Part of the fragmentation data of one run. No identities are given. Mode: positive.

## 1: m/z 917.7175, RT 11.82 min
917.7178(999)
915.6881(84)
914.6603(126)
903.5444(30)
902.5442(106)
901.5479(167)
876.5760(48)
875.5679(48)
860.5462(24)
859.6283(49)
859.5341(36)
833.5455(25)
832.6733(23)
832.5432(118)
689.4758(33)
677.2820(38)
639.2688(30)
638.4823(64)
637.4775(59)
623.2428(31)
621.4784(23)
598.5115(45)
592.2557(28)
591.2444(24)
573.4720(29)
553.2772(23)
503.2366(56)
408.3010(24)
361.1486(27)
319.2223(35)
312.1110(23)
311.1151(137)
309.2836(26)
286.1478(30)
227.0869(27)
187.1473(23)

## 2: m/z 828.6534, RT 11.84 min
826.7140(116)
826.6281(177)
825.8158(166)
773.5880(175)
773.4986(88)
769.5749(104)
760.5841(124)
759.6195(117)
759.5814(120)
758.5765(220)
754.7106(98)
705.5184(110)
673.5318(96)
672.5259(157)
671.5148(95)
669.5048(120)
611.4019(115)
601.5411(88)
575.5266(121)
561.3957(91)
549.4821(137)
533.2800(100)
395.2036(98)
381.2297(96)
353.2736(132)
349.3056(111)
309.2776(115)
303.1048(153)
297.0880(116)
285.0956(987)
268.0861(252)
267.0844(999)
265.0722(187)
263.0885(104)
239.0954(148)
221.0762(153)

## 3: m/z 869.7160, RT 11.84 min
869.7153(983)
867.6930(999)
866.6785(428)
825.5227(62)
813.7419(61)
810.5318(54)
799.5244(61)
740.4662(62)
698.4321(55)
615.4712(60)
611.4545(100)
593.2606(68)
591.2068(64)
587.4728(55)
577.2102(55)
576.4930(79)
547.4745(55)
537.4402(62)
509.3778(85)
500.3192(53)
481.3870(84)
467.3853(75)
463.2777(84)
419.3177(88)
365.1868(84)
351.1370(54)
319.2205(101)
309.1532(69)
285.1617(60)
277.2166(87)
259.2089(64)
245.1479(77)
213.0051(55)
193.2034(55)
193.1149(93)
184.0736(63)

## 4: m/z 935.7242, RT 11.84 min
935.7304(999)
933.6711(664)
933.5611(74)
932.6822(382)
931.7093(419)
931.6248(126)
931.5536(69)
915.7213(99)
914.7261(78)
903.5258(76)
895.6710(77)
874.6603(78)
873.6470(143)
870.7316(67)
870.4506(69)
846.5540(175)
814.5343(71)
809.6300(173)
808.6116(118)
769.5739(84)
680.4309(76)
657.3064(105)
657.2686(121)
655.1599(69)
614.5031(85)
610.3467(73)
609.2648(91)
597.4213(81)
597.2896(82)
591.2571(70)
572.2466(74)
487.3821(67)
417.2967(68)
319.2616(87)
308.1357(70)
277.2150(69)

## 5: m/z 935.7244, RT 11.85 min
935.7283(994)
933.6575(999)
932.7031(396)
932.5614(111)
931.7148(611)
931.6538(352)
931.5478(105)
915.5541(112)
913.7068(147)
901.5440(162)
874.5635(138)
873.6422(100)
868.6932(113)
867.7119(165)
831.6613(123)
822.6235(117)
821.5748(112)
813.5534(164)
808.6204(237)
774.5317(104)
736.5454(124)
693.4861(109)
654.4676(120)
613.4717(121)
613.2671(109)
611.4703(108)
603.5358(202)
526.3771(104)
505.2582(121)
407.2417(100)
401.2189(111)
395.2117(121)
349.7688(191)
333.2055(105)
322.2328(150)
275.1706(128)

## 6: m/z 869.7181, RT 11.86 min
869.7123(999)
867.8586(48)
867.6995(823)
866.6725(419)
866.5808(47)
865.6818(125)
865.6330(73)
862.9161(67)
760.6466(48)
745.5553(56)
743.4863(56)
712.5576(48)
650.4202(50)
641.5163(85)
617.5967(72)
614.4662(55)
613.4597(104)
611.4587(59)
610.0681(46)
599.5067(49)
586.4493(52)
584.5023(51)
575.5063(132)
573.4960(48)
536.3826(68)
492.8214(54)
485.2980(64)
381.1556(78)
372.2317(59)
340.2226(71)
320.2374(67)
319.2199(64)
313.2758(48)
247.2056(50)
231.2110(47)
184.0779(58)

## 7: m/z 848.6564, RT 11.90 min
848.6617(999)
846.8431(63)
846.6118(210)
846.5464(56)
845.6831(58)
845.6026(564)
833.6898(59)
832.6332(90)
808.9913(100)
808.0018(289)
790.7462(83)
787.6174(81)
784.5617(58)
721.6154(134)
720.6146(84)
708.9715(53)
705.5007(102)
696.5157(85)
690.4939(66)
634.7292(56)
589.4927(105)
576.5279(53)
574.5003(69)
523.2037(59)
385.3472(72)
369.2375(84)
362.1503(51)
351.2083(58)
349.1950(69)
340.1583(81)
295.2314(63)
268.1182(79)
265.1035(73)
253.2423(58)
237.1987(73)
227.1245(66)

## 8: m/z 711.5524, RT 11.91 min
711.5544(999)
709.7125(27)
709.5745(132)
709.4708(27)
709.2277(26)
708.5704(215)
652.5433(38)
651.5220(42)
615.4744(26)
601.5003(25)
598.4822(41)
597.4910(36)
591.5078(26)
577.5178(26)
565.4172(32)
553.5571(27)
535.4337(26)
498.3700(25)
476.3662(25)
475.4852(30)
474.3746(130)
474.2828(25)
473.3698(24)
472.3575(50)
470.3443(45)
446.3429(63)
435.2987(31)
434.3400(54)
433.3278(118)
425.3376(28)
382.2427(28)
347.2108(34)
274.2290(32)
236.1454(45)
229.1901(27)
202.0903(26)

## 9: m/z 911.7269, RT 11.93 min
911.7242(256)
909.7147(404)
909.5521(999)
908.7002(179)
907.6929(72)
896.7148(29)
893.7386(73)
878.7220(39)
877.7202(35)
847.6102(34)
823.6624(38)
797.6195(29)
783.5912(33)
781.5968(44)
709.4683(36)
668.5437(30)
665.3146(58)
653.4771(63)
631.4901(39)
615.2556(30)
609.3853(33)
601.5159(41)
599.4980(41)
598.4958(110)
597.4912(141)
583.2044(30)
540.2553(52)
539.2540(117)
505.2264(31)
462.3307(34)
424.2381(33)
335.2200(43)
276.1546(30)
261.2146(58)
247.1609(32)
203.1813(30)

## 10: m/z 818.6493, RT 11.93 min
818.6525(999)
816.6989(170)
815.7085(464)
815.5959(54)
804.6897(52)
760.5876(68)
759.5709(65)
758.5856(130)
755.4595(63)
751.5096(64)
733.5351(59)
709.5446(55)
708.5344(63)
707.5275(81)
706.5222(129)
671.5099(144)
666.3087(56)
662.5643(104)
595.4103(161)
594.3893(164)
576.3954(114)
573.4813(75)
561.3715(78)
538.4406(63)
533.3998(69)
530.3882(54)
479.3554(59)
407.1950(82)
404.3268(52)
379.2175(54)
375.3106(54)
330.1222(52)
306.1302(54)
278.1626(51)
256.1693(71)
209.1402(83)

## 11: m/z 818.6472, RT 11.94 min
818.6501(999)
816.7130(238)
815.7034(364)
814.6144(85)
762.5944(101)
761.6501(75)
760.6272(62)
760.4612(51)
759.6453(55)
759.5841(148)
758.5863(265)
756.5757(93)
748.5532(70)
716.4788(61)
712.5593(66)
708.5299(127)
707.5319(86)
706.5267(266)
684.5465(48)
683.5460(54)
672.5684(80)
672.5167(93)
671.5211(128)
669.5031(98)
646.4864(52)
594.3901(109)
576.4157(63)
431.2717(71)
375.2266(60)
347.2798(48)
334.1269(93)
292.1503(80)
252.1387(62)
245.1531(53)
235.0913(76)
217.1534(60)

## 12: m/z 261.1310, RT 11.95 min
261.1316(999)
258.1951(100)
217.1330(109)
213.8411(31)
210.8843(43)
167.0712(59)

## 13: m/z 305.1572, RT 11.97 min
305.1574(999)
303.1480(221)
261.1544(138)
219.2092(98)
215.1259(107)
212.9489(172)

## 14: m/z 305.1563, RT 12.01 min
305.1565(999)
303.1464(77)
263.8995(73)
233.0786(42)

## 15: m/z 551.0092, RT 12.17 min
548.4840(246)
528.9894(531)
527.8986(457)
527.4085(215)
524.0498(250)
523.9648(186)
475.0156(253)
471.9926(394)
471.0047(239)
462.9956(278)
453.9750(999)
453.9384(208)
442.9722(327)
441.2642(183)
423.4452(408)
414.7361(306)
412.4100(313)
400.9409(200)
386.4616(302)
368.9627(186)
348.7412(215)
339.9461(236)
326.8406(193)
319.9948(355)
318.9446(373)
295.0549(295)
291.1306(260)
276.9682(183)
258.8275(260)
228.9319(190)
168.9416(257)

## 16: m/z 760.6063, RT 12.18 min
760.6028(999)
758.5776(34)
690.6146(19)
672.5135(28)
671.5048(25)
670.5098(18)
669.5112(29)
664.4454(19)
643.1821(22)
635.0010(17)
606.9573(20)
604.5392(17)
579.5225(18)
578.5156(21)
577.5152(110)
576.5110(186)
575.5018(238)
500.3852(41)
499.3781(60)
498.3802(411)
496.3433(62)
480.3671(32)
398.3605(18)
347.1175(22)
337.1765(17)
335.2520(22)
313.2751(20)
299.2486(18)
265.2446(68)
239.2357(26)
237.1543(34)
236.1473(48)
221.2213(21)
186.0744(17)
184.1109(27)
184.0722(390)

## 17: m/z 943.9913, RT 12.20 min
943.9937(999)
869.4478(76)
854.3967(66)
840.2328(72)
822.5076(87)
808.9969(67)
784.5898(75)
783.9745(70)
714.4066(71)
683.6393(104)
682.6388(70)
662.1176(68)
658.9807(84)
650.0670(69)
645.3071(82)
617.5478(147)
617.2228(100)
616.0374(80)
609.6296(113)
603.5350(82)
601.5126(65)
585.2298(79)
523.4592(80)
510.2119(66)
462.2127(138)
443.3763(73)
426.9870(105)
379.0755(66)
378.8754(90)
370.0555(81)
338.2767(86)
318.1071(81)
254.0638(71)
226.9472(70)
205.1966(105)
184.0799(103)

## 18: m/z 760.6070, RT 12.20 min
760.6102(999)
758.5687(95)
744.0512(36)
715.9599(44)
696.0818(33)
672.5247(46)
671.5329(107)
657.5743(38)
639.6127(33)
613.0066(38)
604.9178(37)
580.0804(33)
577.5123(182)
576.4998(123)
575.5023(117)
565.8564(33)
554.0360(34)
545.0266(38)
523.4694(80)
512.7244(34)
500.3843(37)
499.5358(45)
499.3736(95)
498.3767(472)
496.3538(33)
494.0768(39)
481.3987(43)
480.3677(87)
478.3329(35)
474.6768(35)
393.2341(49)
350.2656(37)
312.3073(33)
239.2355(40)
236.1547(39)
184.0721(280)

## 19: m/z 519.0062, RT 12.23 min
515.6991(495)
507.5032(445)
489.4857(486)
480.4680(822)
471.2461(468)
453.9409(318)
451.4843(736)
450.2704(322)
444.8712(545)
443.6980(386)
442.9716(459)
442.6645(545)
442.4848(777)
436.7093(359)
433.9324(468)
433.4933(486)
424.9747(999)
424.4666(677)
420.8386(313)
413.9330(386)
410.3933(431)
395.6581(427)
392.8263(395)
387.8660(318)
386.4758(304)
382.9990(409)
378.8472(304)
377.4644(995)
358.2196(309)
352.7777(695)
321.9596(354)
274.9886(472)
250.9345(386)
239.1781(313)
232.9316(418)
199.0487(381)

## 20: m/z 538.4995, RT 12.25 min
535.2286(343)
483.8302(364)
480.4965(334)
473.7074(326)
467.6562(382)
455.9232(300)
451.5049(566)
442.4839(789)
439.7690(412)
438.8472(343)
424.4671(926)
422.7659(549)
421.8905(373)
416.9606(347)
414.1484(304)
404.8308(304)
404.4893(999)
397.8742(472)
397.7820(386)
391.7581(377)
387.2671(412)
385.4720(360)
384.2588(420)
374.2776(377)
362.8911(429)
352.8993(532)
350.2704(334)
344.2957(352)
331.7760(561)
309.8578(420)
300.7671(317)
294.8946(296)
272.9221(364)
249.1093(343)
199.0289(300)
188.9220(360)

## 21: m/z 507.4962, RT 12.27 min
507.4977(425)
481.3073(532)
475.7868(395)
451.4804(437)
451.0094(371)
450.7939(383)
447.1313(485)
436.3799(502)
432.7999(425)
432.4815(497)
424.9696(670)
424.4688(999)
416.8132(640)
411.7918(359)
405.7546(586)
400.4919(502)
395.4814(921)
394.8385(449)
386.9903(497)
382.7614(508)
377.9724(508)
369.3287(449)
367.9881(539)
359.8071(652)
347.0933(520)
334.1503(467)
326.8378(652)
319.7964(580)
308.7746(413)
247.0774(694)
232.9309(772)
204.8898(413)

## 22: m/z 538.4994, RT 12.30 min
523.7108(278)
512.7421(242)
493.1301(349)
490.7767(278)
470.7079(274)
460.3127(317)
456.8284(317)
451.4970(242)
445.1677(400)
444.7862(428)
443.7265(293)
442.4751(305)
439.2833(270)
434.2007(305)
433.4933(999)
424.4878(301)
418.7597(258)
413.2372(305)
391.7866(349)
388.9913(337)
384.2535(297)
370.0919(285)
368.9651(523)
341.0689(329)
338.8629(278)
331.7942(337)
330.7834(246)
328.0598(500)
309.9426(527)
300.9176(380)
294.8355(293)
231.8929(242)
220.9383(436)
214.9360(365)

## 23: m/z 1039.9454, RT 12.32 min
1039.9492(932)
1022.9368(374)
1022.4036(114)
1021.9243(999)
1019.9883(149)
1014.0301(112)
1010.9584(107)
1006.9446(107)
995.9477(450)
994.0143(131)
977.9512(259)
975.9267(104)
954.0150(126)
931.5470(129)
922.0096(112)
897.9669(149)
892.9112(160)
892.6028(136)
850.4711(118)
832.3661(131)
789.9834(183)
707.0359(185)
664.7321(112)
593.1158(141)
574.1412(279)
524.8188(104)
513.3617(109)
498.8159(126)
388.0710(106)
378.8527(111)
343.2466(118)
323.9025(175)
318.7929(190)
288.8921(155)
268.8753(116)
259.9371(114)

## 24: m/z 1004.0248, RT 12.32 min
985.9532(99)
944.9943(157)
943.9889(999)
924.8301(111)
922.0121(189)
893.0418(131)
883.3964(119)
882.0190(105)
866.6091(93)
824.3844(137)
822.6088(99)
814.4014(107)
802.7775(110)
801.3691(97)
784.6174(99)
748.6567(117)
741.2539(155)
707.5015(104)
639.8553(123)
551.4971(90)
542.8451(81)
512.7764(172)
509.7944(135)
482.6598(125)
460.7425(175)
376.8171(99)
370.2108(85)
318.8796(110)
307.9453(105)
305.8959(79)
289.9406(96)
281.0243(140)
273.2609(90)
250.9338(107)
248.9021(119)
246.8586(104)

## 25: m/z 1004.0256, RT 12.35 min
1001.9468(66)
944.9962(253)
944.0006(999)
943.8983(91)
922.0093(229)
900.8892(59)
899.6141(117)
897.9462(59)
893.4077(59)
881.9572(57)
877.3687(57)
851.6650(71)
832.9792(169)
803.3575(55)
797.4847(76)
769.9496(69)
730.4120(77)
720.1865(74)
714.0457(54)
598.5994(52)
538.7162(78)
499.0711(61)
471.8207(107)
433.2259(91)
385.0280(66)
376.9233(91)
355.8971(75)
332.9187(67)
324.2466(75)
294.9611(95)
266.9131(70)
262.9255(182)
248.9005(214)
244.9032(80)
232.9936(74)
230.8933(176)

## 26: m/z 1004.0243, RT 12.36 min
1000.9081(56)
989.3074(88)
982.4276(82)
947.9822(74)
945.0057(237)
943.9812(999)
936.1707(100)
925.0952(60)
922.0261(241)
914.8380(65)
899.4145(60)
875.5208(60)
853.1183(54)
853.0353(68)
845.9789(57)
821.0103(86)
820.6113(88)
814.5267(59)
774.1142(88)
741.7429(58)
738.2384(67)
657.9257(92)
522.7513(59)
503.1965(75)
495.0338(64)
494.4304(79)
477.8696(60)
475.1211(92)
474.8466(52)
336.1510(57)
324.9054(53)
314.8195(86)
248.8996(98)
234.8849(69)
216.0031(83)
200.9947(68)

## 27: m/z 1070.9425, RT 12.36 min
1066.9637(145)
1062.5377(170)
1049.9238(109)
1047.9937(198)
1047.9205(485)
1031.9048(135)
1030.9231(289)
1029.9952(137)
1029.9163(999)
1014.9099(142)
1013.9901(196)
1013.9212(289)
1012.9131(247)
1011.9787(137)
1011.9048(700)
1009.9042(184)
1005.9565(221)
1004.0021(95)
984.1554(96)
959.7034(125)
933.4664(109)
923.0300(96)
922.0112(313)
911.8596(105)
817.2847(119)
816.6769(98)
745.6171(95)
743.9919(113)
562.8553(115)
515.6971(109)
496.8317(112)
278.9036(135)
266.9272(136)
248.8108(111)
202.9057(115)
186.9185(133)

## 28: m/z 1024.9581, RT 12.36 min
1024.9688(113)
1022.9246(187)
1021.9957(122)
1014.9225(155)
1013.9360(94)
1012.9357(158)
1011.9563(395)
1005.9689(165)
1004.9532(144)
1003.9413(541)
1002.9565(309)
1001.9419(999)
995.9509(147)
984.9489(167)
983.9402(648)
966.8309(97)
943.9775(199)
940.4516(119)
922.9852(113)
922.0062(256)
903.0287(138)
868.6410(151)
833.4881(152)
818.6036(151)
677.9572(148)
588.0169(96)
524.8846(112)
517.0978(154)
487.0744(150)
466.1599(102)
320.8249(112)
246.8650(121)
245.9760(94)
235.8946(106)
230.8907(285)
200.9687(115)

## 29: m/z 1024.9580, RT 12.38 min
1024.9668(167)
1015.9460(90)
1014.9987(95)
1013.9390(121)
1011.9329(390)
1005.9702(133)
1004.9662(167)
1003.9343(686)
1003.0035(100)
1002.9402(181)
1001.9335(999)
985.9161(145)
983.9230(263)
983.6699(82)
977.9708(135)
953.4514(83)
944.0006(75)
922.0069(349)
918.4465(71)
912.9974(79)
881.9865(125)
867.0023(78)
856.0306(93)
824.5435(90)
823.4616(101)
821.4260(171)
791.5041(100)
785.8763(89)
780.9116(118)
731.6165(75)
431.8712(133)
397.2808(88)
368.8886(132)
361.1422(78)
322.0432(95)
284.8878(143)

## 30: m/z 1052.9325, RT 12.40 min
1049.9249(329)
1048.9419(123)
1047.9336(682)
1031.9147(283)
1030.9163(190)
1029.9155(999)
1026.3889(164)
1014.8857(132)
1013.9965(127)
1013.9066(409)
1012.9130(254)
1012.0220(223)
1011.8954(405)
1006.0543(109)
1005.9655(131)
938.2064(129)
935.6887(107)
933.8824(123)
924.0659(110)
923.0127(199)
921.9974(432)
921.8073(110)
889.5673(138)
870.1241(261)
849.1555(177)
824.3004(107)
760.6368(186)
669.7211(149)
655.9686(114)
628.8988(118)
531.9987(151)
528.6397(155)
443.0393(112)
290.9144(118)
230.8902(132)
225.0415(164)

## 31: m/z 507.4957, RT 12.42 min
507.5010(275)
498.4843(268)
478.7151(195)
474.2905(169)
471.2884(161)
453.9388(173)
451.4946(565)
449.0545(178)
442.4827(486)
433.9407(259)
424.4737(225)
404.3654(164)
401.7385(192)
396.7781(173)
395.9855(169)
395.4856(845)
387.1184(214)
386.4769(999)
386.2719(202)
378.8006(173)
377.9679(266)
370.4070(178)
361.8148(195)
351.8022(223)
349.3313(185)
348.1175(185)
341.7785(270)
327.8411(187)
308.8134(183)
262.8991(187)
236.0191(176)
205.0173(171)

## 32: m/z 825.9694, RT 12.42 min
825.9758(999)
823.0226(45)
822.4374(87)
822.0184(277)
800.9748(78)
746.4534(121)
740.5391(71)
693.5983(83)
690.0039(74)
688.0796(79)
666.6121(88)
634.5599(76)
624.6317(79)
624.4066(119)
613.6960(51)
601.2034(87)
590.3594(81)
582.6905(67)
572.6958(52)
570.6378(54)
562.6915(45)
531.5724(63)
531.0594(66)
530.3274(38)
522.6274(63)
517.1547(50)
514.6607(46)
508.9201(61)
433.8367(57)
379.7760(56)
371.0438(61)
369.7003(89)
264.2647(60)
261.0940(127)
254.8901(67)
245.8970(89)

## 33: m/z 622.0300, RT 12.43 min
622.0312(999)
609.3639(84)
558.0353(142)
553.1722(127)
550.8012(164)
546.6474(65)
539.9974(110)
526.1321(230)
520.0049(152)
516.7495(94)
487.9036(94)
477.9921(154)
461.1570(164)
456.9991(147)
454.8137(160)
430.8875(109)
416.9536(109)
415.9754(177)
400.8197(155)
388.8790(142)
356.9185(115)
351.9490(92)
333.9473(79)
312.8921(95)
311.9493(137)
290.9288(94)
276.8734(63)
274.9500(107)
274.0212(100)
205.0235(115)
197.0496(80)
190.8754(107)
175.0365(130)
172.9495(160)

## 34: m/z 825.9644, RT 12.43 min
825.9669(999)
823.0194(92)
822.0396(128)
772.7877(58)
757.7806(47)
719.4811(33)
718.7429(45)
710.6975(35)
700.1174(93)
685.5211(43)
672.6628(53)
663.7062(44)
654.2532(48)
648.7273(38)
623.6274(24)
616.5430(45)
615.2304(73)
609.7732(59)
605.0916(65)
601.1058(49)
596.7520(50)
595.5613(65)
593.7014(53)
584.5942(57)
570.6427(68)
559.7858(93)
536.9001(66)
479.0125(23)
469.9224(63)
446.7542(62)
426.7502(71)
402.8344(57)
286.9500(46)

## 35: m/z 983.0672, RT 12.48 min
950.9661(58)
943.9914(98)
925.6946(35)
923.1940(34)
923.0162(165)
922.0065(999)
907.0120(63)
903.0423(65)
885.5502(84)
882.5773(46)
874.8370(51)
868.5132(48)
860.7014(97)
854.5251(65)
782.9523(93)
782.1898(93)
777.1360(66)
771.0213(66)
730.0798(49)
725.5829(55)
724.8110(75)
704.6293(79)
671.9739(129)
659.5154(50)
647.0255(63)
643.3193(54)
423.4065(165)
386.7544(107)
359.0328(89)
352.8980(64)

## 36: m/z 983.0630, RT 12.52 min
950.3963(112)
945.0048(122)
943.9899(366)
923.0146(168)
922.1272(64)
922.0132(999)
915.9265(76)
912.0784(117)
910.1464(48)
873.4666(103)
872.1065(96)
854.9632(118)
854.5100(106)
826.7051(117)
819.5540(84)
797.4465(79)
772.7991(64)
762.7375(89)
752.8248(98)
731.3247(58)
698.8246(134)
681.1832(118)
664.6537(70)
662.7419(76)
645.8791(113)
591.5259(60)
577.4611(65)
502.8152(93)
417.0348(89)
408.7730(137)

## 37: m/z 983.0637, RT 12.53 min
947.2805(88)
943.9913(303)
935.9232(51)
923.0189(359)
922.0939(71)
922.0018(999)
915.9141(108)
874.6134(53)
853.7416(68)
836.6226(80)
830.8297(112)
803.4733(63)
789.9977(56)
773.6757(124)
766.0869(85)
760.8257(88)
752.4717(68)
733.1813(76)
719.7604(92)
695.8635(108)
682.3885(109)
668.5574(101)
664.3375(67)
655.2162(109)
607.7499(68)
579.9161(68)
519.0196(175)
500.8062(84)
488.8140(87)
445.1053(91)
442.9634(104)
439.8045(111)
430.0928(65)
405.8333(151)
233.9745(83)
210.9667(91)

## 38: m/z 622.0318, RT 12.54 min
622.0329(999)
582.0242(59)
548.6588(79)
547.2655(122)
541.1196(93)
540.0081(96)
525.8210(75)
493.7798(58)
487.1118(153)
483.8684(88)
442.7171(128)
400.3091(163)
397.8320(134)
385.1278(66)
362.8030(87)
354.9513(76)
331.0546(69)
311.2836(47)
310.9017(81)
287.9458(92)
267.9337(140)
224.9169(87)

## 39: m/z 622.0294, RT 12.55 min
622.0253(999)
558.0093(109)
542.0112(92)
541.0247(94)
540.0070(170)
533.6333(118)
532.8907(92)
478.0045(59)
474.9307(59)
441.9328(65)
437.7432(81)
418.8495(65)
413.9744(127)
411.0653(83)
398.9588(35)
377.0114(62)
197.8701(76)

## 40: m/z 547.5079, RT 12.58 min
541.8908(599)
509.0778(255)
505.8622(358)
497.7122(620)
490.8990(338)
484.7286(386)
453.9409(262)
431.3226(634)
422.9005(413)
422.0732(475)
420.0067(276)
415.4193(737)
414.9500(489)
410.0618(269)
398.0850(544)
378.8699(682)
371.9558(372)
364.8107(523)
346.2892(710)
333.3935(496)
331.2099(365)
319.8411(379)
294.0304(593)
261.8777(482)
247.0836(999)
228.9389(510)
207.9685(544)

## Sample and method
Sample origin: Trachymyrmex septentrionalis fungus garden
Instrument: maXis
Study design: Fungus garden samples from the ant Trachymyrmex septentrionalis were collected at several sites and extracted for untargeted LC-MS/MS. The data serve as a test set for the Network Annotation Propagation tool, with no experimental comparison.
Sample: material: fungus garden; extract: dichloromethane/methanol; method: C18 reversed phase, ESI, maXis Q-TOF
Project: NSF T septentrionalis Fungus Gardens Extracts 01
